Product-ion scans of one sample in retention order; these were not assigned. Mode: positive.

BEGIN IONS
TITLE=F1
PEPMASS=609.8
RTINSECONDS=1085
354.8 100
284.7 23
386.4 18
298.6 16
370.6 7
238.5 6
576.7 5
284.0 5
266.7 5
385.3 4
372.2 4
268.9 3
312.1 3
414.8 3
446.3 2
354.2 2
488.7 2
282.9 2
316.4 2
312.8 2
279.4 2
296.0 2
520.7 2
252.6 1
297.4 1
220.8 1
END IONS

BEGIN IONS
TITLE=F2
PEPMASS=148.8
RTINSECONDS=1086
116.6 100
134.5 26
148.8 20
133.2 8
130.7 8
129.6 6
115.8 6
72.7 3
84.8 3
121.8 2
132.1 1
101.8 1
END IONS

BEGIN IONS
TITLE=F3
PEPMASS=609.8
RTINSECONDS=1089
354.8 100
284.7 23
298.6 18
386.3 17
238.5 5
370.7 5
268.8 4
576.7 4
266.8 3
297.8 3
312.6 3
371.9 3
414.7 3
372.5 2
296.7 2
316.2 2
488.7 2
220.9 1
282.6 1
330.1 1
END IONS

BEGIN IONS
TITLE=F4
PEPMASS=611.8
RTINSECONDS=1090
355.8 100
354.8 83
356.8 43
387.4 24
386.4 23
577.7 12
371.9 11
373.2 10
370.9 9
284.8 8
298.5 7
611.8 7
239.3 7
286.7 6
313.5 5
388.5 5
285.8 5
300.5 4
266.7 4
593.8 4
238.6 4
268.9 3
299.5 3
376.1 3
297.7 3
489.8 2
312.5 2
252.5 2
532.9 2
318.1 2
415.7 2
499.8 2
225.4 2
240.0 2
488.6 2
267.7 2
END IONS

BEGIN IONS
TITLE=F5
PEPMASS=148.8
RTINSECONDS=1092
116.6 100
148.7 39
134.4 23
130.5 6
72.6 5
115.4 3
129.7 3
92.7 3
101.8 2
END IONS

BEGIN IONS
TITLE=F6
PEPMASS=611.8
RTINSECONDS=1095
355.8 100
354.8 94
298.7 16
284.6 14
370.6 14
387.6 13
299.5 13
386.1 12
371.7 10
577.9 10
372.5 9
356.7 9
386.8 7
593.5 6
238.4 6
415.6 5
374.6 4
388.4 4
285.5 4
564.9 4
489.9 3
300.5 2
268.7 2
286.6 2
313.5 2
612.1 2
595.0 2
358.3 2
312.3 2
373.4 2
222.7 2
316.0 2
237.4 2
578.6 2
252.5 1
353.7 1
END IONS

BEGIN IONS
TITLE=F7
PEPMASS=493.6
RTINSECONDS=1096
412.4 100
397.8 40
417.9 37
349.3 36
398.5 35
484.7 28
380.9 22
335.5 22
393.7 20
418.8 18
257.1 18
380.1 18
487.8 17
433.8 16
286.1 16
396.5 15
358.1 14
410.4 14
268.6 12
449.0 12
457.0 12
392.3 12
301.6 12
343.6 11
419.7 8
244.0 8
269.4 8
306.6 7
395.1 7
362.2 7
377.9 7
405.8 7
368.7 7
462.6 7
443.9 7
366.0 6
END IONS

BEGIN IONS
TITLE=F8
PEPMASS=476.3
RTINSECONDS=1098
352.6 100
381.2 76
335.5 61
367.4 47
366.4 47
380.3 44
353.6 38
334.4 37
394.8 37
395.6 33
363.9 31
393.8 24
349.6 23
348.6 23
365.5 22
350.7 22
368.5 22
351.7 22
364.7 20
377.5 20
317.9 18
476.7 16
410.6 15
362.9 14
396.2 12
236.4 11
412.0 10
370.1 10
416.9 10
399.0 9
444.0 9
379.1 9
317.0 8
458.3 6
204.7 6
267.9 6
END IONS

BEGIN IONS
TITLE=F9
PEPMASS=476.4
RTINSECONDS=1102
380.9 100
353.3 66
352.5 54
363.6 44
335.6 43
394.3 42
362.7 41
395.4 41
379.8 34
334.8 33
366.8 32
368.4 27
381.8 25
317.9 24
367.5 22
351.8 21
348.7 20
364.6 19
396.7 18
366.1 16
392.8 15
378.2 15
412.2 10
375.1 10
391.4 10
458.9 10
390.3 9
386.1 9
347.9 9
385.5 8
355.9 7
468.2 7
431.8 6
410.1 6
338.6 6
425.6 6
END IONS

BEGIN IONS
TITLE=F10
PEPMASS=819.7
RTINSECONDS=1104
723.7 100
734.7 92
772.8 88
704.6 81
634.8 69
819.4 58
555.8 53
636.6 48
461.6 48
438.3 43
676.7 42
429.1 39
600.9 39
362.0 37
682.0 27
742.7 25
631.8 24
801.1 18
751.9 15
811.7 8
END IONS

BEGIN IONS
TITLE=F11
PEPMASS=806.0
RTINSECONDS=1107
413.9 100
414.9 55
413.0 22
635.8 22
595.3 11
728.1 10
806.4 9
785.7 9
575.9 6
710.5 5
547.8 4
765.4 4
787.5 4
760.2 3
END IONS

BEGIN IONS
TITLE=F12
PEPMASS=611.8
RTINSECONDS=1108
355.8 100
354.7 98
356.7 36
386.3 23
372.7 16
370.7 12
387.2 11
577.6 11
298.5 10
371.7 10
284.6 10
299.6 8
388.2 7
238.5 7
593.6 6
285.4 5
269.0 5
286.5 5
266.7 5
489.8 4
300.7 4
252.6 4
608.3 4
592.3 4
438.4 3
373.5 3
239.5 2
357.5 2
384.9 2
588.3 2
331.5 2
220.8 1
384.0 1
312.5 1
222.0 1
374.4 1
END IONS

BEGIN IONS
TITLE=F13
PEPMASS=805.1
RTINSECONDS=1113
414.0 100
413.0 86
477.4 7
717.0 6
638.5 5
686.5 5
753.7 5
624.4 4
787.4 4
620.4 4
690.9 3
773.0 3
603.0 3
804.8 3
504.3 2
785.5 2
657.9 2
797.9 2
430.7 2
746.6 1
END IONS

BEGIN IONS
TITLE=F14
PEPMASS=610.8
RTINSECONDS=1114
354.8 100
355.8 29
386.0 13
298.5 10
284.6 9
386.7 7
266.9 7
576.7 6
372.3 6
592.7 6
370.6 5
354.1 4
387.4 3
312.8 2
610.9 2
238.4 2
373.5 2
285.5 2
280.7 1
220.6 1
415.6 1
316.6 1
239.5 1
297.5 1
END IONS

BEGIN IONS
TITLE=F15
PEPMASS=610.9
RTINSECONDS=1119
354.8 100
355.7 46
298.5 15
386.6 13
284.5 13
370.6 12
387.3 11
285.6 9
372.0 6
592.2 5
385.2 5
238.6 5
354.1 5
611.2 4
283.4 4
312.5 4
297.7 4
268.5 3
266.8 3
414.8 3
299.5 3
313.6 3
296.4 2
489.9 2
592.8 2
576.5 2
264.7 2
577.6 2
487.6 2
326.9 1
282.1 1
572.8 1
266.0 1
372.7 1
511.5 1
END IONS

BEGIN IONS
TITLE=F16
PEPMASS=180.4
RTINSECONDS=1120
162.6 100
161.7 23
180.8 18
166.5 17
122.7 16
111.8 12
148.6 12
165.5 9
150.7 8
END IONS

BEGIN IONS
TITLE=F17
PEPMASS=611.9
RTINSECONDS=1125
354.8 100
355.8 97
356.8 81
386.4 29
298.6 23
388.6 20
299.9 20
285.6 18
370.6 17
286.5 16
578.6 15
239.6 15
371.8 14
387.5 14
577.6 12
267.5 10
373.4 9
537.9 9
282.1 8
284.6 7
314.6 7
238.7 5
372.6 5
593.6 5
311.9 5
594.5 5
414.5 5
238.1 5
222.7 4
416.8 4
252.4 3
345.2 3
281.1 3
605.9 3
601.3 3
420.5 3
END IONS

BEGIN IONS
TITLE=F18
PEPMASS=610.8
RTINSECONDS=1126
354.7 100
355.8 33
298.5 21
386.3 16
284.6 13
238.4 13
387.4 12
285.6 10
370.5 6
266.9 5
299.6 5
372.6 4
312.8 4
371.7 3
488.8 3
295.6 2
604.5 2
280.7 2
269.7 2
385.0 2
415.3 2
252.5 2
593.4 2
402.0 2
576.9 2
419.3 2
505.7 1
220.8 1
268.7 1
576.1 1
END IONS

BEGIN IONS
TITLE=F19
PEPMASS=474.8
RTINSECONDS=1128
352.3 100
380.2 78
334.5 65
394.3 50
366.0 50
362.6 29
348.6 22
474.9 20
379.1 20
366.7 19
351.0 13
349.7 13
351.6 13
316.8 9
364.5 6
369.7 5
466.4 4
390.9 4
378.0 4
333.9 4
459.2 3
396.9 3
416.5 3
373.0 3
359.7 3
382.7 3
425.5 2
354.4 2
444.7 2
383.7 2
365.3 2
343.4 2
412.1 2
268.4 2
385.6 2
375.3 2
END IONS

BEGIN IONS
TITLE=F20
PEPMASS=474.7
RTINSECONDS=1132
366.3 100
351.9 86
334.5 83
380.3 70
362.8 51
352.6 45
394.5 29
393.8 28
378.8 22
348.7 19
474.9 14
316.9 12
350.6 11
347.9 10
250.6 8
379.5 7
369.5 7
364.5 7
365.3 6
392.4 6
346.3 5
333.5 4
411.7 4
223.7 4
349.8 4
425.8 3
367.5 3
362.1 3
268.4 3
316.2 3
460.1 2
372.2 2
377.7 2
363.4 2
361.5 2
204.8 2
END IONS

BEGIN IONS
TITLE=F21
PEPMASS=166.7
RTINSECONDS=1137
148.9 100
119.8 97
152.5 93
134.6 86
138.6 38
166.9 33
148.1 25
120.7 24
133.9 18
56.6 13
137.4 10
96.8 9
124.8 7
107.7 7
END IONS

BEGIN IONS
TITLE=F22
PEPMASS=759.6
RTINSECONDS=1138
298.5 100
503.6 50
299.4 43
502.7 38
429.8 36
266.1 27
312.7 21
535.1 20
358.2 18
280.9 18
359.4 17
282.0 16
248.8 11
313.5 11
355.6 11
741.2 9
415.7 8
428.6 8
342.2 7
430.8 7
354.8 7
507.3 6
633.4 6
314.8 6
283.3 6
589.2 5
266.8 5
414.4 5
324.8 5
311.7 5
373.1 4
345.4 4
416.7 3
300.2 3
730.8 3
270.7 3
END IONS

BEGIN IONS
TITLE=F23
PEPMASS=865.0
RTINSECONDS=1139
506.3 100
474.8 73
492.2 64
865.3 39
334.8 13
504.7 13
847.2 13
491.5 12
316.8 11
648.2 11
352.1 8
380.4 7
326.7 7
502.0 7
500.9 6
488.6 6
366.1 5
485.3 5
776.7 4
362.5 4
486.7 4
490.1 4
850.4 4
714.1 3
550.7 3
308.4 3
481.2 3
608.1 2
748.1 1
365.5 1
END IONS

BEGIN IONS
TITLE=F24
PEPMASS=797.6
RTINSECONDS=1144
777.6 100
685.1 19
END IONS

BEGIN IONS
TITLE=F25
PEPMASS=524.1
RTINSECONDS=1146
523.8 100
318.1 58
303.0 50
508.0 45
387.4 39
284.8 35
382.0 33
479.8 32
249.9 30
406.5 26
413.1 26
374.8 23
451.7 20
410.9 19
455.1 14
494.3 12
449.2 11
409.8 10
495.3 9
407.9 8
308.9 5
END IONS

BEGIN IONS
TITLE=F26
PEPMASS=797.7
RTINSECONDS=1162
572.9 100
750.6 65
718.3 57
782.2 56
670.8 55
647.5 55
723.4 52
570.6 48
745.5 35
769.5 33
797.9 31
274.8 21
234.8 14
770.4 13
END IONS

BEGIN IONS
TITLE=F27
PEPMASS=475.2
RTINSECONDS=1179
352.3 100
334.5 71
380.3 70
394.3 59
474.8 51
366.4 43
362.8 38
348.3 16
348.9 15
379.1 15
365.6 13
316.8 11
393.3 8
363.8 5
376.6 5
375.3 5
377.8 5
381.4 4
350.3 4
351.5 4
364.9 4
268.0 3
425.5 3
356.6 3
250.7 3
222.3 3
412.2 2
390.9 2
347.2 2
458.2 2
422.8 2
371.8 2
345.6 2
368.4 2
421.5 2
398.2 2
END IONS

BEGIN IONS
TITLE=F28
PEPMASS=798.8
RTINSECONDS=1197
799.1 100
766.2 83
605.4 38
603.6 37
725.2 30
783.1 29
731.9 18
733.5 12
687.3 8
784.9 8
682.1 7
771.0 6
END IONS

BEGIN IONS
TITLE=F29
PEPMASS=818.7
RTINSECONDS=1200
770.4 100
775.5 32
755.1 25
458.8 22
702.1 16
777.6 15
788.1 11
380.3 11
756.1 9
785.0 9
769.4 6
464.7 6
593.4 4
772.9 4
800.8 4
END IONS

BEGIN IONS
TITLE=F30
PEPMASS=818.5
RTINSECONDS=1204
818.3 100
443.4 99
777.5 90
672.0 68
758.3 52
423.2 43
816.9 32
673.1 31
640.8 24
790.5 22
748.8 22
483.9 20
800.8 4
END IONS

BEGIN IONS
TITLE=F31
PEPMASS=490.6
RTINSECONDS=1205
378.8 100
266.6 55
377.8 32
410.3 25
462.9 16
419.0 15
409.5 14
284.0 11
480.6 11
475.2 11
265.7 10
362.2 10
425.7 8
254.7 7
248.6 7
280.4 7
352.6 6
444.9 6
408.4 6
369.1 6
295.7 6
436.4 5
393.7 5
417.2 5
471.9 4
386.5 4
298.8 4
457.8 3
212.6 2
396.0 2
241.1 2
445.9 1
END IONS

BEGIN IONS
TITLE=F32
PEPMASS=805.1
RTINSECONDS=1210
413.0 100
414.0 71
714.7 11
805.4 9
658.9 6
756.0 5
432.4 4
300.6 3
463.5 3
785.4 3
662.7 2
768.5 1
END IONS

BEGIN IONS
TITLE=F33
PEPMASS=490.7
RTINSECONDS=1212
378.8 100
266.5 92
410.2 65
409.2 43
464.7 42
394.7 36
402.4 23
460.5 19
298.2 14
299.0 12
280.5 12
459.1 11
249.6 10
417.1 10
490.4 10
376.2 10
407.7 10
244.4 10
390.5 9
476.2 7
397.8 7
472.3 7
281.6 7
283.2 6
261.2 6
377.8 6
406.1 3
262.4 3
END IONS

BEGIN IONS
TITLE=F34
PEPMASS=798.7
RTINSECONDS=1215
614.0 100
754.1 57
426.7 46
644.8 45
587.6 34
553.9 29
654.8 24
743.2 23
633.2 23
788.0 22
751.1 15
797.1 13
END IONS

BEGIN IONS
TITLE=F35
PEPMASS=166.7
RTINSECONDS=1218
119.9 100
134.6 65
148.7 50
152.5 40
133.7 23
151.5 22
166.7 20
110.9 13
147.5 13
120.8 5
108.8 5
END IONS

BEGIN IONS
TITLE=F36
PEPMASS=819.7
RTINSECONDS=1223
796.5 100
624.3 78
777.5 71
774.1 54
752.9 48
790.0 41
787.3 40
476.9 39
783.7 35
751.4 30
523.6 30
447.3 29
749.4 24
684.4 21
703.6 20
731.6 20
727.0 13
802.3 12
610.5 9
END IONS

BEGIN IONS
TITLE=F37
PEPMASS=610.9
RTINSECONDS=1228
354.7 100
355.8 52
298.5 21
284.6 15
370.7 14
386.8 12
312.5 9
386.1 8
238.3 7
387.5 7
371.7 6
266.9 6
285.6 4
268.8 4
299.4 4
414.5 4
576.5 3
577.6 3
481.9 3
610.9 3
374.1 3
384.8 3
373.4 2
239.3 2
269.8 2
372.5 2
498.6 2
592.4 2
280.9 2
321.5 2
316.4 1
415.5 1
296.3 1
445.7 1
593.5 1
591.6 1
END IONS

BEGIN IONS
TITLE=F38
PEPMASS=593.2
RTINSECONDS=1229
593.0 100
520.6 46
508.8 27
563.0 26
436.0 18
442.2 17
577.4 14
535.1 6
554.8 3
END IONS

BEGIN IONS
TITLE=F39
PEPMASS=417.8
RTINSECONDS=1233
371.0 100
388.4 84
389.5 76
336.7 68
378.8 36
401.3 36
402.8 32
377.3 26
259.1 24
351.2 24
380.9 21
227.6 20
382.5 19
263.5 15
383.1 4
END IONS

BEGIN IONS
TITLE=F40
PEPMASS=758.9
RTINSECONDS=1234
298.5 100
502.6 77
428.7 53
280.9 37
297.8 17
358.5 11
429.6 11
312.5 10
740.6 9
414.7 8
357.7 8
299.5 8
282.5 7
729.9 7
759.2 6
460.1 6
324.9 6
664.3 5
268.7 4
372.5 4
644.9 4
735.0 4
518.7 4
266.5 3
444.7 3
238.6 3
264.7 2
344.7 2
628.3 2
506.2 2
653.3 2
503.7 2
340.9 2
446.2 2
356.6 1
708.4 1
END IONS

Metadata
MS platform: LCQ Advantage
Study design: Pseudomonas aeruginosa PA14 was grown with or without the bile acid taurolithocholic acid (TLCA) to see how it alters specialized metabolism. Extracts were separated into fractions A-G and analysed by tandem MS, with media-only and media plus TLCA controls.
Treatment: untreated
Run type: medium control
Data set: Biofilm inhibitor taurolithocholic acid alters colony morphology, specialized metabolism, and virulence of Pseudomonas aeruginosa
